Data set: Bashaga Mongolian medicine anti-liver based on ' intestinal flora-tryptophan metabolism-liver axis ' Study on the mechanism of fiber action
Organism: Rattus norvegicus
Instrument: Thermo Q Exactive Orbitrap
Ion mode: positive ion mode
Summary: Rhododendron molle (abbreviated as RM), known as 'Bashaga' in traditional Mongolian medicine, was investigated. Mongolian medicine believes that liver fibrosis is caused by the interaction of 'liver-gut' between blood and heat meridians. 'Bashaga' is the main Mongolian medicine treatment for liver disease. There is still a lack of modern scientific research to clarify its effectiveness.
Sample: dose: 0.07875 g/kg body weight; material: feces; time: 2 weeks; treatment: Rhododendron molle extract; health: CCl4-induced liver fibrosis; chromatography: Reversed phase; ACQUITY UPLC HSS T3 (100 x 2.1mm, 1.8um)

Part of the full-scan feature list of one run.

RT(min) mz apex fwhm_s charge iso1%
11.60 645.4694 1.1e6 25 1 48
11.60 257.2264 1.1e6 11 - -
11.60 247.2056 1.0e6 8 - -
11.60 219.1743 9.9e5 11 - -
11.60 231.2108 9.6e5 15 - -
11.60 559.5171 9.0e5 43 - -
11.60 163.1482 9.0e5 8 - -
11.60 201.1638 8.8e5 8 - -
11.60 133.1013 8.6e5 11 - -
11.60 468.4200 8.1e5 28 - -
11.60 452.3624 8.1e5 19 - -
11.60 205.1952 7.8e5 11 - -
11.60 245.2259 7.6e5 11 - -
11.60 161.1326 7.1e5 13 - -
11.60 435.3683 6.9e5 11 - -
11.60 109.1016 6.5e5 11 - -
11.60 984.7189 6.1e5 30 - -
11.60 149.1326 5.6e5 36 - -
11.60 497.3436 5.4e5 19 - -
11.60 147.1169 5.1e5 19 - -
11.60 325.2715 4.9e5 15 - -
11.60 477.3187 4.6e5 30 - -
11.60 417.3362 4.6e5 19 - -
11.60 271.2420 4.6e5 8 - -
11.60 119.0859 4.5e5 8 - -
11.60 121.1015 4.1e5 15 - -
11.60 683.4694 4.0e5 17 - -
11.60 207.1746 3.8e5 17 - -
11.60 285.2579 3.1e5 8 - -
11.60 641.4384 2.8e5 15 - -
11.60 380.3004 2.2e5 21 - -
11.60 489.3186 2.1e5 13 - -
11.63 491.3344 1.5e6 15 1 38
11.63 431.3519 6.9e5 11 - -
11.63 691.5121 5.3e5 25 - -
11.63 604.5280 4.7e5 11 - -
11.63 705.4538 4.4e5 8 - -
11.63 228.1960 4.4e5 25 - -
11.63 173.1326 4.0e5 17 - -
11.63 226.1801 3.3e5 19 - -
11.63 645.5019 3.2e5 36 - -
11.63 123.0919 2.8e5 28 - -
11.67 165.0911 1.2e6 13 - -
11.67 287.2692 2.8e5 32 - -
11.67 121.0400 2.6e5 47 - -
11.71 200.2278 1.7e6 45 - -
11.71 983.7156 1.2e6 28 - -
11.71 395.2205 5.6e5 11 - -
11.71 455.3343 4.4e5 19 - -
11.71 419.3143 3.6e5 23 - -
11.71 642.5299 3.1e5 19 - -
11.71 686.5548 3.1e5 9 - -
11.71 538.5193 2.7e5 25 - -
11.74 354.3365 2.0e6 11 - -
11.74 647.4857 1.2e6 21 1 58
11.74 978.7612 7.5e5 23 1 58
11.74 557.4571 2.9e5 19 - -
11.74 609.4336 2.6e5 9 - -
11.78 396.3472 2.3e6 13 1 30
11.78 421.3675 2.1e6 8 - -
11.78 130.1542 8.2e5 45 - -
11.78 924.2684 4.3e5 21 1 75
11.78 696.5764 4.3e5 55 - -
11.78 175.0155 3.3e5 13 - -
11.78 574.5407 3.3e5 53 - -
11.78 442.3010 3.0e5 60 - -
11.78 401.3414 2.5e5 26 - -
11.78 465.1651 2.5e5 36 - -
11.78 314.3055 2.3e5 15 - -
11.81 523.3603 2.2e6 11 1 33
11.81 661.4647 1.3e6 13 1 46
11.81 670.5611 1.0e6 32 1 47
11.81 384.3470 1.0e6 13 1 38
11.81 631.4904 7.6e5 34 - -
11.81 593.3656 6.7e5 17 - -
11.81 579.4961 5.9e5 62 - -
11.81 605.4756 5.6e5 8 - -
11.81 310.3105 5.3e5 13 - -
11.81 599.4120 4.8e5 17 - -
11.81 663.4800 4.7e5 19 - -
11.81 465.3707 4.6e5 26 - -
11.81 575.3548 4.5e5 13 - -
11.81 643.4540 4.1e5 71 - -
11.81 507.3664 3.9e5 36 - -
11.81 529.3419 3.6e5 17 - -
11.81 588.4109 3.4e5 17 - -
11.81 426.3812 3.1e5 15 - -
11.81 457.3670 3.1e5 19 - -
11.81 779.3667 2.9e5 19 - -
11.81 595.4329 2.9e5 21 - -
11.81 682.5606 2.8e5 23 - -
11.81 605.3141 2.8e5 38 - -
11.81 573.3169 2.6e5 13 - -
11.81 455.2768 2.2e5 19 - -
11.85 245.1899 2.2e6 6 - -
11.85 629.4169 2.2e6 11 1 34
11.85 340.2845 1.4e6 11 - -
11.85 219.1742 1.3e6 8 - -
11.85 645.4117 1.2e6 19 - -
11.85 313.2523 1.2e6 6 - -
